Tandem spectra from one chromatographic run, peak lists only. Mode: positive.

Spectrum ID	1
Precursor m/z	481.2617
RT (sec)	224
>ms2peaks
132.9655 5, 162.0608 5, 165.0314 5, 177.1096 5, 205.1316 4
297.2355 3, 481.2620 100
END

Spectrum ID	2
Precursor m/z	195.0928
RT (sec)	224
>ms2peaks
137.0905 4, 152.0624 5, 155.9737 4, 163.1157 8, 177.0527 4
177.0858 5, 178.0621 11, 193.1574 6, 195.0923 100
END

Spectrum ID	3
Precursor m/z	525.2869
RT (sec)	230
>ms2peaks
187.8957 4, 197.1308 4, 271.1176 4, 320.0918 4, 465.2513 3
485.8176 3, 525.2878 100
END

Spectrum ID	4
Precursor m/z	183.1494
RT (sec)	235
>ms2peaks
99.9747 4, 101.0167 12, 102.9952 8, 114.9557 5, 116.9815 6
121.0087 7, 122.0986 5, 136.0745 6, 145.0089 28, 152.0699 6
155.9521 7, 156.1384 100, 157.1423 19, 163.0168 26, 164.0290 6
181.0295 11, 183.1509 18
END

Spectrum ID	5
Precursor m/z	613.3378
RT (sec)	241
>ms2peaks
413.2708 4, 414.2737 7, 613.3397 100
END

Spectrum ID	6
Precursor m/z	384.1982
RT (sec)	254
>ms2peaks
155.0811 2, 156.1423 3, 163.1324 2, 178.1202 12, 179.1175 2
183.1480 18, 188.1009 3, 189.0943 4, 203.1153 6, 205.1315 100
206.1305 4, 210.1184 3, 211.1922 3, 215.1294 3, 284.0692 3
292.2253 3, 364.1610 6, 368.2418 3, 373.2092 3, 377.2484 2
381.1950 2, 382.2540 2
END

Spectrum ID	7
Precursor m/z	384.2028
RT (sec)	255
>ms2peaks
104.8644 3, 107.0384 3, 133.0851 6, 156.1395 5, 159.1197 4
166.0934 3, 178.1196 12, 183.0475 5, 183.1519 16, 184.1497 3
188.1048 4, 203.1117 2, 205.1319 100, 206.1397 6, 207.1109 2
223.0941 2, 223.1389 4, 234.1505 3, 327.1104 2, 340.1219 3
340.2246 4, 341.1861 3, 359.2464 2, 365.2561 2, 366.8406 3
368.2933 3, 373.7152 3, 382.1725 2, 382.2093 2, 382.2596 2
384.2038 28
END

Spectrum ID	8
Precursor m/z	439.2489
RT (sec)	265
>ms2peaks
114.9403 7, 144.0790 5, 155.0987 7, 158.1602 6, 177.1121 11
188.1010 11, 219.1248 5, 233.0785 100, 254.0616 7, 265.1611 7
428.2575 6, 439.2470 19
END

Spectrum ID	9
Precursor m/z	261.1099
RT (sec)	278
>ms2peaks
98.9771 4, 107.0034 6, 131.0347 6, 157.1015 5, 170.1237 7
182.1169 7, 187.1141 6, 219.1414 6, 236.1461 7, 245.1156 5
259.0940 4, 259.1311 4, 261.1105 100
END

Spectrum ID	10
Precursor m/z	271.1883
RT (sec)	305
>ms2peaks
53.9223 8, 91.0564 7, 107.0825 7, 109.1018 8, 119.0843 14
130.9641 8, 131.0855 11, 133.1053 6, 145.1008 6, 147.1177 7
158.1570 8, 159.0744 10, 161.0950 8, 167.0838 7, 169.1042 16
175.0116 10, 180.0462 8, 181.0724 9, 183.0567 6, 201.1658 7
203.0481 6, 211.1152 6, 215.0651 9, 223.0987 7, 225.1769 6
229.1901 10, 235.1290 7, 239.1805 9, 248.1339 8, 251.0808 7
252.2150 8, 252.9964 6, 254.1880 6, 257.1859 6, 269.1348 11
271.1874 100
END

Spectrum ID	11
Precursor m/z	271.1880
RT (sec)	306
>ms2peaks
117.0703 9, 119.0869 6, 121.0073 5, 128.0664 11, 131.0894 5
133.1010 4, 143.0209 4, 147.0849 4, 147.1213 6, 149.0586 4
155.0809 5, 158.1077 7, 171.1137 5, 172.1164 6, 185.1333 7
197.1292 9, 200.1228 6, 213.1664 5, 214.8785 7, 223.0476 6
231.0999 6, 233.1793 5, 235.1396 6, 239.1912 4, 251.1667 4
251.2022 5, 254.2052 5, 257.1896 9, 269.1376 7, 269.2104 5
271.1886 100
END

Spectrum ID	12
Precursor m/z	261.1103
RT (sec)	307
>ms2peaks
95.0874 4, 119.0789 4, 129.0720 7, 131.0835 5, 132.9623 4
134.0958 3, 135.0791 7, 136.0887 5, 137.1015 4, 141.0943 5
145.0071 6, 145.0633 4, 145.1012 5, 147.1159 11, 152.1188 6
155.0203 3, 157.1024 3, 158.9993 5, 159.1096 5, 161.1012 5
162.1032 4, 185.1366 3, 186.0654 5, 200.1429 5, 207.1112 4
212.0804 5, 227.1793 6, 241.0041 5, 245.0205 5, 245.1118 4
259.1000 5, 259.1247 7, 261.1111 100
END

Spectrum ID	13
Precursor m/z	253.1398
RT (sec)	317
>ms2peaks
121.0638 5, 123.0777 5, 133.0686 5, 133.1036 4, 137.0602 6
143.0911 6, 147.0789 8, 149.0622 4, 153.0572 8, 161.0961 12
163.0762 17, 165.0840 7, 167.0730 5, 173.9618 6, 174.0692 5
175.0724 13, 175.1042 5, 179.1467 5, 189.0924 12, 191.0966 4
193.0852 10, 205.0210 6, 207.0663 9, 207.0992 12, 211.0446 6
214.9843 5, 235.0960 100, 235.1298 8, 236.0972 8, 237.0790 5
237.1490 13, 239.1265 7, 251.1068 5, 251.1311 9, 251.1668 13
253.1423 14
END

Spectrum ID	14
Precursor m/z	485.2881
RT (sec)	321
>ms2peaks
105.0307 12, 163.1115 12, 188.1429 10, 199.1499 11, 227.1423 20
231.0789 12, 233.0771 10, 261.0689 18, 261.1119 100, 262.1123 27
265.0997 12, 266.1702 11, 268.1839 10, 268.9247 13, 274.2169 11
295.2281 13, 300.2314 10, 301.2386 17, 303.2496 14, 304.2598 14
337.2448 16, 342.2047 12, 369.1258 14, 369.2886 10, 375.1007 15
381.4270 12, 412.2858 16, 424.1110 11, 430.2976 30, 431.2878 15
448.3086 19, 466.3175 49, 467.3275 11, 467.7712 12, 474.2635 10
485.2870 11
END

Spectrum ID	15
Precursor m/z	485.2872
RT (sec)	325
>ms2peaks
173.0805 20, 189.1325 30, 225.1660 15, 227.1421 17, 228.1556 14
233.0760 15, 237.1353 17, 242.2044 13, 245.1155 15, 248.1315 12
261.1098 91, 262.1207 13, 263.1161 12, 274.2216 13, 278.8907 18
300.1140 19, 300.2347 36, 301.2383 23, 302.2478 36, 303.2503 32
319.2449 29, 335.7018 20, 337.2548 15, 338.2623 15, 365.1716 13
412.2815 100, 413.2775 19, 430.2881 25, 430.3617 12, 432.3158 18
449.3082 14, 466.3195 57, 467.3217 20, 470.2867 25, 483.2771 19
END

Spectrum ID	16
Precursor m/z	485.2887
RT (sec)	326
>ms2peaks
147.1141 20, 169.1289 35, 185.1305 36, 209.1346 25, 210.1750 22
225.1673 34, 227.1489 40, 229.2021 33, 231.1361 26, 235.0997 25
245.2195 27, 261.1089 84, 262.1030 35, 269.1332 27, 274.2180 36
300.2309 61, 301.2321 22, 302.2471 85, 303.2555 22, 319.2447 37
337.2528 65, 338.0953 24, 338.2642 36, 377.6954 28, 412.2859 100
413.2758 41, 430.2987 35, 430.4478 23, 431.2944 22, 449.3138 34
466.3179 73, 467.3158 51, 469.2344 20, 470.2844 50, 471.2943 24
485.2927 35
END

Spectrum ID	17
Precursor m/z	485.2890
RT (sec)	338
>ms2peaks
158.0827 17, 159.0895 11, 198.1117 10, 201.1608 10, 209.1322 20
210.1144 9, 213.1647 13, 224.1271 7, 225.1641 17, 227.1410 19
241.1715 9, 261.1014 9, 281.2371 8, 302.2448 11, 309.2520 8
319.2408 31, 334.1732 7, 337.2544 61, 338.2526 28, 412.2844 100
413.2793 30, 414.2681 9, 430.2933 56, 431.2945 26, 442.2646 7
448.3054 48, 449.3111 17, 466.3155 90, 467.3199 29, 468.2398 9
470.2839 23, 471.2864 10, 474.2551 11, 476.2871 11, 483.2626 11
485.2895 55
END

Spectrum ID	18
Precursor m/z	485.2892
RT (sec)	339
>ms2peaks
133.1031 11, 173.0819 15, 199.1554 12, 209.1331 13, 211.1500 15
213.1629 15, 227.1422 18, 227.1805 18, 237.1565 13, 251.1623 11
261.1117 22, 267.2075 11, 274.2197 12, 300.2301 26, 302.2518 29
303.2542 14, 319.2405 26, 320.2427 20, 337.1720 11, 337.2527 45
338.2574 37, 412.2872 93, 412.3403 19, 413.2757 28, 414.2807 18
430.2944 87, 431.2991 19, 448.3073 32, 466.3145 100, 466.3807 13
467.3204 43, 470.2874 39, 474.2684 13, 474.3104 12, 476.2866 16
485.2906 29
END

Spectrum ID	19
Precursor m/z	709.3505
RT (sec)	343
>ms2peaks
107.0509 11, 163.1119 35, 164.1121 12, 261.0810 24, 262.0834 14
279.0916 31, 280.0939 32, 297.1014 19, 298.1031 16, 357.0915 52
358.0907 21, 375.0998 68, 376.1004 17, 393.1110 63, 395.1123 13
413.1472 16, 463.1247 19, 483.2019 52, 484.2072 29, 485.2122 23
487.1925 14, 505.1445 36, 506.1476 18, 523.1517 15, 524.1458 18
541.1660 29, 542.1669 25, 579.2161 12, 597.2256 67, 598.2288 13
599.2294 11, 653.2864 100, 654.2913 50, 655.2833 12, 691.3358 12
709.3519 60
END

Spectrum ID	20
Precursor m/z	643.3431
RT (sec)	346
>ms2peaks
131.0831 6, 142.0754 4, 157.1035 6, 163.1106 6, 209.1423 4
210.1213 3, 233.1971 4, 275.1262 3, 277.1050 3, 279.0836 5
288.2376 4, 298.2201 3, 300.2335 14, 301.2336 6, 302.2473 8
304.2615 3, 312.2011 3, 317.1720 3, 318.2449 9, 329.1804 4
332.2720 3, 333.1682 100, 334.1701 26, 335.1824 6, 336.1881 7
337.1026 5, 353.1766 2, 356.1889 3, 371.1960 6, 483.2139 6
594.1760 4, 640.3523 5, 641.3300 5, 641.3694 3
END

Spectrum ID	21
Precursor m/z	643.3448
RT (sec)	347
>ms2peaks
107.0817 5, 131.0878 4, 133.1027 5, 157.0981 4, 188.1002 5
201.0877 5, 203.1431 3, 210.1199 4, 217.1089 5, 229.1228 3
274.2318 4, 276.2283 4, 277.1049 3, 281.0992 3, 287.2020 5
296.9990 4, 300.2323 10, 302.2418 12, 302.2757 3, 303.2525 7
304.2689 4, 318.2477 5, 325.1505 4, 333.1260 4, 333.1691 100
334.1701 20, 335.1801 13, 337.1072 5, 337.1519 6, 437.2117 3
641.3564 4
END

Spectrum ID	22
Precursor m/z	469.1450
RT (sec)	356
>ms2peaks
91.0536 6, 131.0857 5, 133.1008 12, 199.2529 8, 216.1387 8
219.1129 5, 233.0813 10, 249.1531 8, 259.2093 6, 262.2206 15
274.2170 11, 276.2279 11, 288.2387 6, 295.1522 6, 313.1660 7
337.2514 7, 383.2234 8, 391.1792 9, 412.2710 8, 414.8079 5
430.2968 14, 431.2888 5, 448.2916 6, 449.2977 5, 466.3106 9
467.1852 5, 467.2307 6, 467.3210 16, 469.1455 100
END

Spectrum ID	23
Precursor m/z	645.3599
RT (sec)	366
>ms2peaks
121.1030 4, 149.0602 3, 196.9214 4, 229.1962 4, 251.1295 4
259.1084 3, 277.1025 7, 284.2503 4, 288.2362 4, 289.2408 4
295.1906 5, 297.0891 6, 300.2294 11, 301.2300 7, 302.2502 16
303.2628 4, 304.2654 5, 312.1912 4, 321.2162 4, 330.2766 4
333.1687 100, 334.1698 34, 334.9664 4, 335.1816 39, 336.1904 14
337.1046 27, 338.1067 4, 351.1725 6, 368.2400 5, 373.1636 3
440.1762 5, 643.2428 7
END

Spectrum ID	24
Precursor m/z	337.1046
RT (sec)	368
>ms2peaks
119.0902 6, 157.0991 6, 170.1678 6, 186.1387 6, 193.0504 4
198.0434 5, 215.0647 5, 293.1667 8, 303.2310 10, 316.0482 6
318.2831 9, 335.1831 26, 335.2951 16, 337.1052 100
END

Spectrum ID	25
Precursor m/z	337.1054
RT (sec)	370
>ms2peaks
128.0556 4, 159.1202 4, 187.1118 4, 196.2131 4, 257.1203 5
277.2491 4, 286.1848 5, 293.1729 3, 294.2310 5, 317.2074 4
317.2882 3, 335.1008 7, 335.1465 4, 335.1828 18, 335.2905 10
337.1050 100
END

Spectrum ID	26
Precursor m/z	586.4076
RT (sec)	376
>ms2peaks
107.0850 2, 131.0860 3, 133.1034 2, 147.1170 5, 149.0960 2
161.1342 3, 171.1163 2, 173.1322 2, 185.1339 3, 187.1497 3
201.1626 2, 203.1798 10, 204.1836 4, 215.1794 2, 231.2108 12
241.1954 6, 259.2060 15, 260.2111 4, 276.2336 100, 277.2357 20
278.2386 2, 300.2294 3, 333.1674 5
END

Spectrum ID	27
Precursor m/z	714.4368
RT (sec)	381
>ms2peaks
117.0730 5, 133.0998 9, 145.0994 4, 147.1174 7, 159.1152 5
161.1313 6, 171.1186 8, 177.1271 4, 185.1368 10, 213.0429 6
213.1647 4, 276.2335 5, 282.2167 4, 283.2047 11, 285.2192 6
286.2530 9, 300.2323 100, 301.2322 17, 302.2514 22, 303.2488 11
304.2622 15, 305.2720 7, 311.2624 5, 337.0973 5, 403.1380 7
413.2545 5, 415.2101 10, 416.2308 7, 711.3982 4, 712.4067 6
712.4476 4, 714.4331 8
END

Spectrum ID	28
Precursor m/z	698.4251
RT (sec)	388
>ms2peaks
100.1106 10, 101.1181 7, 168.0703 8, 173.1264 13, 183.1470 9
201.1284 7, 204.0994 12, 211.1434 10, 252.1950 9, 271.1978 10
286.2476 8, 289.2346 7, 299.2192 9, 302.2507 30, 304.2618 29
312.1939 12, 337.1043 34, 339.1201 9, 381.1436 9, 382.2368 15
383.2364 9, 479.2654 11, 543.2745 8, 562.3966 9, 580.4078 13
582.8867 8, 583.8804 15, 628.8293 9, 642.9223 7, 662.3987 13
676.1169 11, 680.4055 18, 689.4224 11, 689.9216 12, 690.4246 12
698.4255 100
END

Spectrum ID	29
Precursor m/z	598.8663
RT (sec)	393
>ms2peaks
159.1161 10, 166.1806 7, 169.1021 5, 175.1485 5, 197.0927 6
229.1909 8, 241.2013 6, 243.1700 5, 257.2267 9, 267.2136 7
268.2468 6, 269.2422 6, 284.2349 7, 285.1541 7, 286.2568 5
287.1611 8, 288.2307 8, 290.2544 5, 302.2481 100, 303.2514 25
304.2619 33, 305.2651 10, 306.2644 6, 333.1725 7, 337.1039 25
362.1664 9, 378.2217 6, 423.2432 6, 443.2860 6, 463.2487 5
542.8183 5, 584.2761 5, 589.8526 8, 590.3551 6, 590.8350 5
598.8732 14
END

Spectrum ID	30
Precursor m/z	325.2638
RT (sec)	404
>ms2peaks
91.0557 4, 103.0616 5, 109.0768 9, 131.0825 6, 132.0840 5
135.0939 5, 136.1002 10, 137.1068 8, 149.0924 6, 150.1104 4
176.1372 4, 177.1431 4, 183.1443 6, 185.1183 5, 197.1300 4
201.1455 5, 209.0873 4, 209.1147 4, 213.1372 4, 215.1508 8
217.1687 5, 225.1115 4, 227.1598 4, 241.1699 7, 267.2653 4
282.2166 4, 285.2788 7, 289.1711 4, 292.2014 7, 300.2297 4
307.3173 5, 310.1852 8, 312.8740 6, 323.1646 4, 323.2474 8
325.2645 100
END

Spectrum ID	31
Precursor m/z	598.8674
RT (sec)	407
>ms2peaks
120.0799 9, 157.1347 7, 182.1174 7, 185.0894 13, 197.0929 10
199.1460 12, 199.1785 7, 215.1024 25, 221.1301 6, 227.1770 12
243.1668 7, 261.1625 17, 281.1151 7, 282.1797 7, 300.1898 14
309.1833 7, 326.2127 7, 337.1053 8, 362.1732 24, 383.2292 9
384.2385 6, 428.1808 8, 447.2625 6, 475.2537 11, 476.2559 6
485.7892 6, 487.3222 6, 496.3098 9, 497.3182 7, 542.3218 11
542.8290 11, 588.3350 12, 589.8600 12, 590.3638 9, 597.3083 6
598.8668 100
END

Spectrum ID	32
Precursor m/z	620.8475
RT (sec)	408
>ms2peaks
193.0860 5, 199.1433 5, 293.2869 5, 302.2456 7, 304.2645 13
305.1088 5, 305.2684 7, 319.0143 5, 333.1690 10, 337.1054 15
343.2908 5, 370.7093 5, 396.1591 5, 397.7004 5, 462.2767 11
462.7906 7, 491.2637 5, 501.7627 6, 547.8068 5, 567.3182 5
586.3865 5, 593.0465 5, 595.8673 5, 603.3878 5, 607.6406 5
608.8538 8, 609.8527 5, 610.3564 7, 610.8546 7, 616.8164 5
617.3215 5, 617.8411 100, 618.3412 72, 618.8430 43, 619.3467 11
620.8453 47
END

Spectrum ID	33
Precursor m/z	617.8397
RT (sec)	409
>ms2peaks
185.1402 5, 199.1407 7, 227.1744 10, 302.2419 17, 303.1606 7
304.2620 34, 305.2617 8, 320.1791 7, 325.2700 9, 333.1696 5
336.1959 6, 337.1057 22, 338.1106 7, 340.7200 6, 359.1940 8
362.1669 5, 376.2284 6, 393.1262 5, 441.5415 6, 447.7270 6
454.7441 6, 462.2432 6, 505.7936 7, 533.2202 6, 547.8309 5
567.3286 8, 577.8552 6, 603.8210 9, 603.8507 6, 608.8287 15
609.8547 14, 610.3530 24, 610.8536 9, 610.9395 6, 615.3815 7
617.8390 100
END

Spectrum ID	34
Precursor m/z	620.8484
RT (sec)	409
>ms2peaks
231.2106 7, 259.2381 7, 261.1511 7, 270.1850 8, 287.2389 9
288.2394 6, 298.2223 11, 304.2625 22, 305.1863 9, 305.2664 7
333.1662 20, 337.1033 14, 337.1859 6, 338.1676 6, 353.2222 7
375.0902 6, 376.1590 7, 383.1589 7, 442.7542 7, 472.2639 8
496.7857 7, 525.2867 8, 600.8600 11, 603.8455 7, 604.3262 7
608.8520 8, 609.8501 6, 610.3447 7, 610.8505 11, 610.8882 7
611.3608 6, 611.8296 13, 617.8408 100, 618.3423 78, 618.8425 48
620.8469 36
END

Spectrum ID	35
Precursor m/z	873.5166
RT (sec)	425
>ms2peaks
317.1406 38, 335.1516 62, 336.1551 16, 337.1577 8, 353.1626 26
354.1715 9, 393.1095 8, 431.1808 9, 469.2334 6, 481.2137 8
505.1432 7, 523.1580 15, 523.2973 5, 539.2676 20, 540.2653 10
541.1636 52, 542.1753 17, 543.3068 6, 552.3091 6, 558.2667 5
593.3444 5, 595.3287 100, 596.3326 32, 597.2346 19, 597.3346 13
598.3384 6, 613.3430 8, 617.3045 7, 653.2920 8, 709.3538 18
710.3578 9, 747.4024 8, 765.4155 8, 766.4298 7, 821.4779 13
873.5281 7
END

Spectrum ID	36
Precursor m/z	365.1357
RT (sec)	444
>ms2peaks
109.1016 4, 119.0468 4, 122.0931 4, 125.0670 3, 129.0503 4
132.0863 4, 133.1035 3, 135.0360 3, 147.0764 4, 151.1129 6
153.0622 4, 162.0965 2, 163.1165 3, 171.1042 5, 181.0832 4
207.1148 3, 231.0728 4, 252.0859 3, 253.0695 4, 272.0417 4
273.0727 4, 277.1421 3, 285.0824 4, 296.1104 4, 305.1834 6
317.1879 3, 327.0980 2, 327.2740 3, 335.2039 3, 346.3057 4
362.1855 4, 363.2586 9, 365.1369 100
END

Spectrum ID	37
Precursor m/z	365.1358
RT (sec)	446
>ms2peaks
105.0690 2, 109.0993 2, 121.0986 2, 131.0856 4, 133.0641 3
137.0648 3, 142.1355 3, 157.0780 3, 201.0565 3, 225.1400 2
249.0621 3, 256.1493 2, 261.1270 2, 270.1228 3, 285.2200 7
307.1910 2, 309.2402 3, 321.2427 2, 334.2354 2, 343.6740 3
346.3078 4, 362.2250 2, 362.2586 2, 363.3293 4, 365.1357 100
END

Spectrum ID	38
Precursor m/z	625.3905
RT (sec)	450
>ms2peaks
69.0127 3, 97.0643 3, 184.0727 4, 254.2851 6, 255.2888 3
269.2169 3, 272.2932 5, 273.3017 2, 274.2289 4, 275.1917 3
284.2924 10, 286.3048 2, 293.1715 3, 299.1703 3, 313.2321 2
333.1630 5, 337.0992 5, 362.2289 4, 365.1341 18, 366.1446 4
367.1442 2, 367.1852 3, 379.2512 3, 383.2552 3, 455.6909 3
476.3098 3, 507.3610 3, 589.3509 2, 590.4121 3, 592.3502 4
615.6759 2, 622.4302 3, 623.3134 2, 623.3796 2, 625.3914 100
END

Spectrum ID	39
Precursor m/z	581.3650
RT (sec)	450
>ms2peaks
133.0823 2, 185.1304 2, 191.1045 3, 223.1040 2, 227.1364 3
266.2867 2, 269.2066 3, 270.1919 4, 272.2949 3, 273.3360 3
281.2275 2, 299.2160 3, 313.2296 3, 315.1565 2, 320.2079 2
333.1723 6, 334.1719 2, 337.1014 14, 338.1098 5, 343.1736 2
345.0992 2, 347.1791 2, 349.1649 2, 365.1348 5, 369.1473 2
435.2917 5, 450.8851 3, 483.1181 2, 536.9012 3, 538.3652 2
544.3275 3, 562.4276 5, 572.3854 3, 573.0470 3, 579.3989 2
581.3645 100
END

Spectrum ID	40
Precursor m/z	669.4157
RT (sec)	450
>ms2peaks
133.1121 4, 149.0595 3, 153.0512 5, 184.0706 7, 195.1071 3
199.0957 3, 203.1689 4, 235.1663 6, 266.2877 5, 284.2962 6
291.1591 5, 331.1210 4, 333.1618 7, 337.0969 5, 339.2970 4
347.1846 4, 353.3124 8, 357.1695 5, 359.2391 5, 361.2380 4
362.2334 6, 365.1346 11, 365.1931 4, 376.2429 4, 377.2673 4
378.1961 4, 399.2580 4, 419.6956 5, 421.2288 8, 435.0991 3
440.1891 5, 524.3446 5, 564.3961 4, 629.8627 5, 667.4123 4
669.4177 100
END

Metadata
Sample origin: Tunicata
Instrument: Bruker Maxis qTOF
Preparation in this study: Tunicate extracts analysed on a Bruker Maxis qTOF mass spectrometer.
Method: Bruker Maxis qTOF
Material: tunicate extract
Setting: South Africa marine collection
Title: South African Tunicate Collection
Repository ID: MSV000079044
